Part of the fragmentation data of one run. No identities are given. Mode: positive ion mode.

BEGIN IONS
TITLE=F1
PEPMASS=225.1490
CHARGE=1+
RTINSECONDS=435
93.070 443
95.086 525
107.086 235
109.101 405
119.086 236
121.101 257
123.081 348
149.133 260
151.076 306
151.148 379
165.091 325
179.143 933
207.138 611
225.149 999
END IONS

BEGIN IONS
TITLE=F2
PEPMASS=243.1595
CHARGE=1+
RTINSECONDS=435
81.070 68
83.086 87
93.070 122
95.086 100
109.065 154
123.081 78
137.060 73
151.076 106
151.148 118
155.070 160
179.143 407
183.138 79
207.138 218
225.149 999
END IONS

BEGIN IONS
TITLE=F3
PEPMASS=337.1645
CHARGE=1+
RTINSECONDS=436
159.117 120
161.096 118
171.117 132
213.128 133
217.122 116
231.138 123
235.133 188
259.133 181
273.149 144
291.160 115
301.144 116
305.139 114
319.154 195
337.163 999
END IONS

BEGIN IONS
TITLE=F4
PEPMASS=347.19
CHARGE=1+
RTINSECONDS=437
145.102 205
171.117 231
227.107 290
241.123 228
255.138 263
269.154 235
283.170 259
287.164 208
301.144 245
301.180 282
315.128 223
329.138 271
329.175 544
347.186 999
END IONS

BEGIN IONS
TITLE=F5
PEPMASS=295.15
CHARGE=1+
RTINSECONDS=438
107.086 287
157.101 297
171.117 287
175.112 358
189.091 291
189.128 314
203.106 354
217.123 489
231.137 327
235.133 339
245.118 311
263.127 340
277.144 506
295.153 999
END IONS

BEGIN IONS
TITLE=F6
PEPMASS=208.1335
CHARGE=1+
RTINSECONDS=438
84.960 262
100.076 90
102.970 42
117.055 16
125.986 75
135.044 712
143.997 99
208.134 999
END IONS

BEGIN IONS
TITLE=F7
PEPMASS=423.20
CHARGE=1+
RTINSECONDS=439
81.070 999
105.070 768
107.086 945
119.086 878
201.092 806
211.112 849
295.237 836
313.143 912
327.159 864
345.171 889
359.185 866
387.181 870
391.176 778
405.192 805
END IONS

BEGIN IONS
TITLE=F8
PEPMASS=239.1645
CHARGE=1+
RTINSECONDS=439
85.065 33
105.034 999
109.101 454
113.060 137
127.112 25
137.096 24
147.117 80
161.096 23
163.076 883
179.107 33
179.143 74
207.138 31
221.154 201
239.164 548
END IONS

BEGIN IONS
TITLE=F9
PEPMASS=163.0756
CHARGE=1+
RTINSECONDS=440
105.034 999
133.029 27
135.044 25
163.076 322
END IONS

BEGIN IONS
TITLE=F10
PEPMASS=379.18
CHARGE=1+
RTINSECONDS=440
107.086 218
171.117 253
185.096 214
213.128 218
227.108 208
241.122 249
255.138 317
301.144 237
315.159 267
329.175 227
333.170 207
347.146 224
361.165 397
379.175 999
END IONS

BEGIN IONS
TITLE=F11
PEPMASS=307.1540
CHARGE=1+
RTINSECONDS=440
119.086 257
145.101 309
159.117 291
173.096 317
187.112 425
201.091 259
201.127 263
215.107 370
229.123 405
247.133 444
275.128 312
289.144 274
289.180 429
307.153 999
END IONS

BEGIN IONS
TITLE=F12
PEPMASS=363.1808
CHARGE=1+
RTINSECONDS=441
119.085 218
145.101 202
157.101 240
205.098 514
211.112 208
239.143 221
243.137 224
257.155 218
285.149 339
299.164 334
317.174 274
331.156 213
345.170 449
363.180 999
END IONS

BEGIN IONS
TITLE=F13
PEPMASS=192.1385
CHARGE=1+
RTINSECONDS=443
91.054 25
100.076 138
119.049 685
192.138 999
END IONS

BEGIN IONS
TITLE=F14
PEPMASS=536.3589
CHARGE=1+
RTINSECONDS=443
89.060 27
93.070 64
95.049 28
105.070 27
107.086 35
109.065 60
110.097 442
119.086 31
430.337 35
448.343 120
500.340 30
501.215 36
518.350 133
536.360 999
END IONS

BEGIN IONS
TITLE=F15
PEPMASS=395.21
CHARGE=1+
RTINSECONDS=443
95.086 558
107.086 514
135.081 443
137.060 760
202.115 569
229.123 445
257.117 604
271.134 472
289.143 465
303.124 435
317.139 462
363.142 530
377.155 488
395.214 999
END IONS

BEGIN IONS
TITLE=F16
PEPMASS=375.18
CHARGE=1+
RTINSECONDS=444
81.070 41
93.070 36
95.049 37
95.086 49
107.086 40
119.086 46
121.102 43
133.101 44
169.102 34
171.117 36
297.149 52
343.157 41
357.171 66
375.179 999
END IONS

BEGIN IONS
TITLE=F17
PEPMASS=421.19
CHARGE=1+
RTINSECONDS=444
157.102 77
161.096 77
183.117 79
283.132 70
297.149 77
311.164 83
329.174 83
343.154 81
357.171 112
375.180 109
389.159 97
403.167 113
403.214 81
421.184 999
END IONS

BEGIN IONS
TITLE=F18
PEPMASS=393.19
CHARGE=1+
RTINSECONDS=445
157.102 184
164.070 191
173.097 162
227.107 163
255.139 178
269.154 196
283.133 159
297.149 176
301.144 160
315.159 232
329.176 179
361.165 220
375.181 252
393.190 999
END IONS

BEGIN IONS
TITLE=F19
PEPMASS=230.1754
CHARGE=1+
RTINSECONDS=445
81.070 40
93.070 56
95.086 38
97.065 56
107.086 79
130.123 61
135.117 281
152.144 173
153.128 237
163.112 64
170.155 70
180.139 79
195.138 44
198.149 999
END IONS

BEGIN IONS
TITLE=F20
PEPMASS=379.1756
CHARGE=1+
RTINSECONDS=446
119.086 164
123.080 170
157.101 169
171.117 185
241.122 264
255.138 179
273.149 178
301.144 296
319.155 199
329.138 198
333.171 164
347.150 187
361.166 230
379.175 999
END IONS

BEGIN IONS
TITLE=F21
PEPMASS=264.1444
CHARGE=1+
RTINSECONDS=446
81.070 402
99.081 999
109.065 35
141.091 59
159.102 293
187.097 21
247.117 95
END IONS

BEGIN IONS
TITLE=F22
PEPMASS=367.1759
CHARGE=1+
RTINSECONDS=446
133.101 357
187.112 391
201.091 339
201.128 351
215.108 427
229.123 360
243.138 407
271.134 446
289.144 500
317.141 459
331.191 353
335.151 517
349.163 482
367.176 999
END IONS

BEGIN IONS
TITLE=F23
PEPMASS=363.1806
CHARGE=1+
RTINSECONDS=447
157.101 238
159.117 194
173.097 190
215.107 186
239.144 216
243.138 220
267.138 190
285.149 349
299.164 278
303.159 258
317.175 208
331.155 228
345.170 410
363.180 999
END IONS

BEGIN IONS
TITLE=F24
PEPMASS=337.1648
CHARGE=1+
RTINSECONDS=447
97.029 375
123.080 107
151.076 459
189.128 165
207.138 161
217.123 114
231.138 110
235.133 999
259.134 133
305.139 102
305.175 124
319.154 126
319.191 140
337.163 401
END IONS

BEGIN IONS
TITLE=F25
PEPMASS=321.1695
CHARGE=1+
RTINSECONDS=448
91.054 478
157.101 82
159.117 81
173.096 88
215.143 97
229.123 92
243.138 115
257.154 120
261.148 82
275.164 114
285.149 82
289.143 129
303.159 174
321.168 999
END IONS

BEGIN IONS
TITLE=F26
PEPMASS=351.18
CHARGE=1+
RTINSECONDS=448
107.086 306
145.101 337
157.102 276
175.112 280
219.102 270
245.117 317
255.138 349
259.134 324
273.149 402
287.164 372
301.144 298
319.155 263
333.170 580
351.180 999
END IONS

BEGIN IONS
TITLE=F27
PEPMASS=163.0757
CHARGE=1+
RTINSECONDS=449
105.034 999
133.029 27
135.044 22
145.065 36
163.076 341
END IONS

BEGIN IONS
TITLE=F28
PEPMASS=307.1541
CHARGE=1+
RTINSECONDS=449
109.101 319
149.096 255
159.117 280
173.096 278
187.112 300
201.128 252
215.107 278
229.123 467
247.133 396
261.150 333
275.129 305
289.144 364
289.181 310
307.154 999
END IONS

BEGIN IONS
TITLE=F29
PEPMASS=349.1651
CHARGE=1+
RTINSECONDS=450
107.086 128
119.086 144
159.117 124
187.112 139
229.123 127
243.138 136
271.133 170
285.150 125
289.145 131
303.160 152
313.181 124
331.155 280
331.192 252
349.164 999
END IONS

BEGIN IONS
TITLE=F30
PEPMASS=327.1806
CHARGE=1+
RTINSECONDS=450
97.065 326
119.086 49
149.096 48
167.107 64
175.076 56
189.092 61
193.086 77
207.102 140
235.096 93
253.106 69
263.164 999
291.159 301
309.170 407
327.181 203
END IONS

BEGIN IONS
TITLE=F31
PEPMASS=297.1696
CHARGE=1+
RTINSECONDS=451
119.086 615
133.101 538
159.117 530
161.133 840
165.091 545
173.133 658
175.148 619
201.128 717
205.122 460
219.138 754
247.134 682
267.159 609
279.159 999
297.170 797
END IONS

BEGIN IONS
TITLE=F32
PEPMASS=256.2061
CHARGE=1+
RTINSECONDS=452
105.034 149
117.091 30
133.102 8
161.097 7
163.076 318
239.128 19
256.206 999
END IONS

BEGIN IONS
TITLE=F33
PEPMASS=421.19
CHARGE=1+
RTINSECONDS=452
107.086 193
119.086 158
123.081 150
133.102 203
157.047 260
157.101 153
159.081 143
161.097 142
305.064 220
325.143 179
343.154 157
389.157 204
403.175 171
421.184 999
END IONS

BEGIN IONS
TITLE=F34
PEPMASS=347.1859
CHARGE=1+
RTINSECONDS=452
107.085 208
119.086 258
157.102 266
227.107 231
255.138 271
269.154 247
273.149 788
283.170 280
301.147 210
301.179 194
311.165 223
329.138 194
329.175 490
347.186 999
END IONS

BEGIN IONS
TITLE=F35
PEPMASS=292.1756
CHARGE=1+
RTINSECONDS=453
81.070 158
99.081 725
103.039 217
109.065 169
117.055 999
135.065 475
141.091 985
153.091 22
END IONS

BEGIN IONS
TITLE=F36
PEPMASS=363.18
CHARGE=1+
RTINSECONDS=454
107.086 165
171.117 187
253.098 222
257.154 173
271.168 165
281.093 278
285.149 235
299.165 222
313.115 254
317.176 187
327.159 164
331.155 191
345.170 299
363.180 999
END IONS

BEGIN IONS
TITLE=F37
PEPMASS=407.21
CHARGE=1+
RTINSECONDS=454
105.070 323
107.086 413
119.086 286
145.102 325
157.102 341
159.118 300
255.140 295
269.155 281
329.176 338
347.149 277
371.188 352
375.144 394
389.196 328
407.210 999
END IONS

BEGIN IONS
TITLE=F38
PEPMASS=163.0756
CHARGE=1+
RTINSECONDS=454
91.054 28
105.034 999
105.070 66
107.086 33
117.070 36
121.065 45
121.101 26
133.029 50
135.044 42
135.081 29
140.030 22
145.065 31
145.101 119
163.076 380
END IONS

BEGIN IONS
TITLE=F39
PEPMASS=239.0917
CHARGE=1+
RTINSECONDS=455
105.034 999
117.055 419
149.060 865
163.076 29
END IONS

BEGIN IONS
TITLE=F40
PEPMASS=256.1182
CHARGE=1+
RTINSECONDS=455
105.034 636
117.055 586
149.060 999
239.092 37
END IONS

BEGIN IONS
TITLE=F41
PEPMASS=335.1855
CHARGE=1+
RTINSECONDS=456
107.086 313
119.086 364
133.101 275
159.117 279
161.096 275
171.118 307
173.096 274
201.128 285
243.138 299
257.154 395
289.180 298
299.164 295
317.175 488
335.185 999
END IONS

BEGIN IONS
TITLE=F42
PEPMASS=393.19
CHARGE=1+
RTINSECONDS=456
119.086 199
157.102 197
183.117 170
203.107 172
241.122 185
255.138 214
269.154 212
287.164 193
297.149 254
315.160 281
329.175 179
361.168 200
375.179 246
393.190 999
END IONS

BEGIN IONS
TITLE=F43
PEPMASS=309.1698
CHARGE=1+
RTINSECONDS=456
109.065 555
123.081 368
150.068 621
157.101 377
171.117 389
189.091 402
203.107 406
217.123 439
231.138 662
245.154 377
259.132 523
277.145 475
291.159 605
309.169 999
END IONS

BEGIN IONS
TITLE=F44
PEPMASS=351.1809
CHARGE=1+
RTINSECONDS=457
133.101 298
157.101 305
171.117 334
185.133 311
199.112 305
241.124 299
255.138 335
259.133 307
273.149 485
287.165 353
301.143 367
319.155 330
333.170 528
351.180 999
END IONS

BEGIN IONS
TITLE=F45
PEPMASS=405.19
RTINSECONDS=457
81.070 118
93.070 109
95.086 121
109.065 140
119.086 126
121.101 130
133.101 140
145.102 121
281.153 123
327.159 186
341.176 109
369.170 110
387.181 145
405.191 999
END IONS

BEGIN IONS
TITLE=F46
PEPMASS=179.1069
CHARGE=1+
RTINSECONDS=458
91.054 68
93.070 86
105.070 103
107.086 216
117.055 56
119.086 127
121.065 95
133.101 485
137.060 48
137.097 64
151.112 66
161.060 44
161.096 409
179.107 999
END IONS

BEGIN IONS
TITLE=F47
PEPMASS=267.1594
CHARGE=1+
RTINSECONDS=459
97.065 324
119.086 308
123.081 311
133.102 298
175.112 313
189.128 423
193.123 320
207.102 407
207.138 852
217.123 390
231.139 295
235.133 761
249.149 424
267.159 999
END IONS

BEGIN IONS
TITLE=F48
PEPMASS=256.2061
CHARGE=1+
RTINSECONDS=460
95.049 5
105.034 116
117.055 106
133.101 7
137.096 6
149.060 179
161.097 12
179.107 26
193.123 24
221.118 6
224.165 9
239.092 7
239.128 17
256.206 999
END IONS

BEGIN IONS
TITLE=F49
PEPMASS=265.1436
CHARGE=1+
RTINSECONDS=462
131.086 223
145.101 329
159.117 372
173.096 390
173.132 220
177.091 241
187.112 302
191.107 481
201.128 255
205.123 742
219.139 410
233.117 489
247.133 557
265.143 999
END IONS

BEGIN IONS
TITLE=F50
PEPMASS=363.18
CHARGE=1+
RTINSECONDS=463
81.070 178
173.096 169
215.107 200
229.123 158
243.139 164
257.154 169
271.170 171
285.149 221
303.160 160
317.175 214
327.160 228
331.154 177
345.170 405
363.180 999
END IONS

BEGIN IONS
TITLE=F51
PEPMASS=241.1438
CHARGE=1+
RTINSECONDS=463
95.049 62
109.065 484
121.101 343
123.081 999
127.075 186
139.112 54
141.091 139
145.101 114
149.096 375
151.076 77
163.112 203
173.096 89
183.102 865
191.107 154
END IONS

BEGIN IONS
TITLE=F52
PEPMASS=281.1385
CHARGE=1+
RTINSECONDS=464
119.086 38
123.081 35
133.101 140
147.081 32
161.096 239
163.112 136
189.091 999
193.123 43
203.107 50
217.086 137
221.118 554
235.097 75
249.112 296
281.136 40
END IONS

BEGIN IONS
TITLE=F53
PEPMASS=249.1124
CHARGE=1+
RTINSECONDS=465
105.070 129
119.086 147
133.102 290
147.081 162
161.096 371
175.076 132
175.112 125
189.091 999
189.127 155
203.143 122
217.086 148
221.117 143
231.138 211
249.110 176
END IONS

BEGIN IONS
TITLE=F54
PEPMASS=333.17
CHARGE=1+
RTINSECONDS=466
119.086 193
145.102 197
157.101 216
171.118 175
199.112 194
213.128 239
227.145 187
269.128 209
269.155 209
273.150 200
287.165 250
315.160 453
315.196 250
333.170 999
END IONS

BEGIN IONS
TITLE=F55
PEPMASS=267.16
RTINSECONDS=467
97.065 278
109.065 253
123.081 198
139.075 178
151.075 186
165.091 232
169.086 336
189.128 267
193.123 379
207.138 999
217.122 431
235.133 912
249.149 185
267.160 970
END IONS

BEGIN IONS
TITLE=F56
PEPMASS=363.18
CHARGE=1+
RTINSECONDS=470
133.101 192
145.101 203
157.101 191
203.107 223
243.138 249
271.169 189
285.149 305
299.164 329
303.159 269
313.142 192
317.175 190
327.160 209
345.170 472
363.180 999
END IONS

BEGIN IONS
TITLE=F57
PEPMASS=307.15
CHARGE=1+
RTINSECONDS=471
107.086 308
109.065 294
109.101 489
145.101 309
151.076 302
159.117 350
187.112 402
201.128 292
229.123 337
247.133 335
261.149 297
275.129 352
289.180 557
307.153 999
END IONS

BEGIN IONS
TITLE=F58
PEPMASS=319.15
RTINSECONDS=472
95.086 193
107.086 247
109.101 248
157.101 208
159.117 194
171.117 251
185.133 219
199.112 203
213.128 208
241.123 258
273.149 336
301.144 429
301.180 332
319.154 999
END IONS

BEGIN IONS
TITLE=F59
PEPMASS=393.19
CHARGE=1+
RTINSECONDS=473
81.070 220
107.086 243
133.102 273
135.081 218
145.101 217
171.117 342
255.139 290
269.154 263
297.148 271
315.160 317
343.154 254
361.165 228
375.180 307
393.189 999
END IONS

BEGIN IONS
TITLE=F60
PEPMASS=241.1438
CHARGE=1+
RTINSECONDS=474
107.086 72
121.101 62
123.081 115
131.086 110
135.081 40
149.096 83
151.076 38
159.081 83
163.112 86
167.107 261
177.091 127
191.107 420
209.118 999
241.143 68
END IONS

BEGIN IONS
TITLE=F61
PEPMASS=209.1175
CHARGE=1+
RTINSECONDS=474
84.960 209
107.086 179
121.101 170
123.081 268
131.086 337
135.080 140
149.096 314
151.076 140
159.081 125
163.112 197
167.107 412
177.091 210
191.107 999
209.117 993
END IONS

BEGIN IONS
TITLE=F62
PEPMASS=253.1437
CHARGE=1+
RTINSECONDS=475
107.086 361
113.060 345
119.086 352
133.101 434
141.055 353
147.117 463
175.112 476
193.123 358
203.107 379
207.138 439
221.118 999
235.133 479
235.169 415
253.144 630
END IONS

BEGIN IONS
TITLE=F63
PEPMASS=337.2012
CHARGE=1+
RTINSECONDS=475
97.029 255
151.076 357
171.117 152
189.128 170
207.138 167
217.123 132
231.138 172
235.133 774
259.133 185
277.145 133
305.176 165
319.156 161
319.192 149
337.202 999
END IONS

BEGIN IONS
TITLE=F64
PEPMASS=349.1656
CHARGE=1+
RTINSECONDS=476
123.081 194
171.117 202
229.123 208
243.138 202
257.154 196
271.135 235
271.169 209
285.186 233
289.145 233
313.181 236
317.139 224
331.155 246
331.192 391
349.164 999
END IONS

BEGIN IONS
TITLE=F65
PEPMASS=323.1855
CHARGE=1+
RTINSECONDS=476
145.101 707
157.102 675
159.117 574
185.132 831
199.148 597
227.143 913
231.102 877
245.117 599
245.154 778
255.138 624
273.149 928
287.164 751
305.175 671
323.184 999
END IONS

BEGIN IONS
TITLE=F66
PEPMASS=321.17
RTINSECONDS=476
95.086 93
119.086 100
159.117 101
187.113 95
215.107 138
215.143 115
229.123 122
243.139 145
257.154 100
261.149 130
275.165 93
303.160 181
303.197 99
321.170 999
END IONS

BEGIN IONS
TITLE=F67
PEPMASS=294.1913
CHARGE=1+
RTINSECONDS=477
83.086 166
103.039 34
111.081 192
117.055 999
135.065 47
143.107 183
END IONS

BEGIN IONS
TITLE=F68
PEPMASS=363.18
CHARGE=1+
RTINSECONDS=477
119.086 162
157.102 179
171.117 169
243.137 174
257.118 166
257.154 154
285.149 204
299.165 208
303.160 198
317.175 165
327.160 192
331.155 205
345.170 279
363.179 999
END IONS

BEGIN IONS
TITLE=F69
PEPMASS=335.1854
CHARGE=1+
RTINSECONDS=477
95.086 356
109.101 321
119.086 388
145.101 288
171.116 313
229.123 324
257.154 413
261.149 292
299.164 326
299.201 468
303.160 296
317.175 455
317.211 553
335.185 999
END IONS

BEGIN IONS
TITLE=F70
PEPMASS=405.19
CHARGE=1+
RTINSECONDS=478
93.070 120
95.049 104
95.086 116
105.070 151
107.086 131
109.065 126
121.102 124
145.102 122
171.117 119
197.133 107
267.138 124
373.164 128
387.181 127
405.190 999
END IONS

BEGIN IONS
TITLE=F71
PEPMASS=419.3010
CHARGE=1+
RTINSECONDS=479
93.070 751
95.086 884
97.065 635
107.086 901
109.065 703
119.049 668
119.086 980
121.101 852
133.102 912
135.081 655
145.101 897
159.117 778
387.180 772
401.194 999
END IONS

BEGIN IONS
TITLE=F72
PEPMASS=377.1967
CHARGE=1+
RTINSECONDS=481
81.070 185
109.101 189
121.101 178
145.102 169
161.096 190
171.117 175
183.117 172
211.112 175
243.138 172
281.154 254
285.149 201
299.165 275
359.185 374
377.196 999
END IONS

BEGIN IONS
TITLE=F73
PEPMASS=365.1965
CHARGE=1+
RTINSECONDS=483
93.070 246
133.102 284
147.117 266
217.123 320
227.107 245
245.117 248
273.185 368
283.170 227
291.195 285
301.179 543
319.191 301
329.176 248
347.186 999
365.196 742
END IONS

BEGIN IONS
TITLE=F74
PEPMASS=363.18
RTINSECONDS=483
145.102 183
171.117 170
197.133 151
243.138 160
271.170 272
285.149 225
299.165 159
303.160 222
313.144 158
317.175 158
331.154 191
345.170 374
345.208 151
363.179 999
END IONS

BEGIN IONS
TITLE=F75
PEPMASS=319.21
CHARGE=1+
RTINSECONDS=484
109.101 546
145.101 595
159.117 618
171.117 591
173.096 605
198.150 999
199.112 789
213.127 631
232.110 885
259.132 746
273.149 547
287.128 568
301.144 600
301.180 989
END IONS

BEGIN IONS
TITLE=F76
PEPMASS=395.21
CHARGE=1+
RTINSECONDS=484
121.101 707
133.101 707
165.091 773
171.117 999
175.112 574
217.123 815
229.123 732
285.149 640
303.159 765
317.175 661
331.190 945
349.202 691
377.198 806
395.214 978
END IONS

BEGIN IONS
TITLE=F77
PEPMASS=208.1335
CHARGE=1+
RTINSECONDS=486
84.960 512
102.970 77
120.981 20
125.986 113
143.997 163
162.008 12
165.079 28
167.014 12
208.134 999
END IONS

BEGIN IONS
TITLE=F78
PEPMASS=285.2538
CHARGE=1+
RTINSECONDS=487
85.065 40
88.112 108
170.154 570
197.165 41
198.149 999
267.243 21
285.256 199
END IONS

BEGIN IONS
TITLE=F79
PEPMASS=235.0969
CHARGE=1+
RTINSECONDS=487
95.049 121
119.086 207
147.081 190
147.117 113
161.060 189
161.096 134
175.075 250
175.112 183
203.071 125
203.107 109
217.086 344
217.121 114
221.081 165
235.096 999
END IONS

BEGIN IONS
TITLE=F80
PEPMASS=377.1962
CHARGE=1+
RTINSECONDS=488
81.070 200
107.086 152
119.086 149
157.102 156
159.117 147
239.144 157
257.156 168
285.149 157
299.165 186
313.179 170
327.160 159
345.171 185
359.185 283
377.196 999
END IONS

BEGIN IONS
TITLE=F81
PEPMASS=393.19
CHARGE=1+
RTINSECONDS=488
93.070 179
109.065 208
119.086 182
133.102 190
173.097 234
213.129 173
269.118 175
269.153 249
315.160 288
333.171 195
347.188 214
361.164 215
375.177 261
393.190 999
END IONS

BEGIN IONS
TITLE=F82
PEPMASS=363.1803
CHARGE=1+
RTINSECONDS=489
95.086 175
107.086 227
119.086 232
121.101 184
133.101 246
243.139 178
257.155 197
285.150 251
299.165 229
317.177 206
331.155 251
345.171 318
345.208 210
363.180 999
END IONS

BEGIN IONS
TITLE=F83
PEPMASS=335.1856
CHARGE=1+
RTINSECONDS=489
83.086 315
109.101 301
119.086 298
145.101 311
157.101 312
173.096 587
221.153 305
243.139 317
257.155 318
275.164 278
303.123 300
303.159 325
317.175 557
335.185 999
END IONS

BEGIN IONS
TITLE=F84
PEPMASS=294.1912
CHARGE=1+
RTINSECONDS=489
83.086 260
111.081 249
117.055 999
143.107 567
END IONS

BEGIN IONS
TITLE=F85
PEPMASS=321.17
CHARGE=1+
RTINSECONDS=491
81.070 336
83.086 449
89.060 539
99.044 404
111.081 382
117.055 999
121.101 432
133.086 486
139.112 959
143.107 341
155.107 347
183.138 825
303.159 431
321.169 986
END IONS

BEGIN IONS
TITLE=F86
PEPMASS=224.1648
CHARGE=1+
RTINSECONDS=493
110.060 38
113.964 21
136.076 21
138.092 90
141.959 30
150.091 26
152.107 44
159.969 32
163.099 33
164.107 180
178.123 45
180.139 18
206.154 648
224.165 999
END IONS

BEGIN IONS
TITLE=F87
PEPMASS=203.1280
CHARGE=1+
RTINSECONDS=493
83.086 999
93.070 51
111.044 78
111.081 773
115.075 45
121.065 47
129.091 48
139.076 405
143.071 60
143.107 170
157.086 373
161.081 47
171.102 51
189.112 744
END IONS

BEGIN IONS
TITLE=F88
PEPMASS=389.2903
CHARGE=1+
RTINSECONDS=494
81.070 877
95.086 708
105.070 806
107.086 716
109.101 677
119.086 912
121.101 934
131.086 768
133.101 682
145.101 839
173.096 694
209.132 756
329.175 683
371.185 999
END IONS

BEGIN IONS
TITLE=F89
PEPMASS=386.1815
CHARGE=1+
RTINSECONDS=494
117.055 999
149.024 431
163.039 699
167.034 79
193.050 599
207.065 170
235.097 60
253.107 707
279.123 632
283.081 788
319.154 20
337.165 31
351.144 59
369.153 60
END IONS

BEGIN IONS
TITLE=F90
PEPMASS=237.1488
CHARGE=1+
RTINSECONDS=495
83.049 233
107.086 372
109.101 243
121.101 231
135.081 251
149.133 247
159.117 340
161.096 214
177.091 269
177.128 392
179.107 515
195.138 439
219.138 269
237.149 999
END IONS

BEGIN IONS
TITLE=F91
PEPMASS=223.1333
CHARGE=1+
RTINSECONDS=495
83.086 423
97.029 325
107.086 999
119.086 204
121.101 219
125.096 595
135.117 214
149.024 200
163.112 544
165.091 203
181.123 572
191.107 200
205.123 230
223.133 379
END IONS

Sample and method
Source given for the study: environmental samples
Instrument: Q Exactive
Preparation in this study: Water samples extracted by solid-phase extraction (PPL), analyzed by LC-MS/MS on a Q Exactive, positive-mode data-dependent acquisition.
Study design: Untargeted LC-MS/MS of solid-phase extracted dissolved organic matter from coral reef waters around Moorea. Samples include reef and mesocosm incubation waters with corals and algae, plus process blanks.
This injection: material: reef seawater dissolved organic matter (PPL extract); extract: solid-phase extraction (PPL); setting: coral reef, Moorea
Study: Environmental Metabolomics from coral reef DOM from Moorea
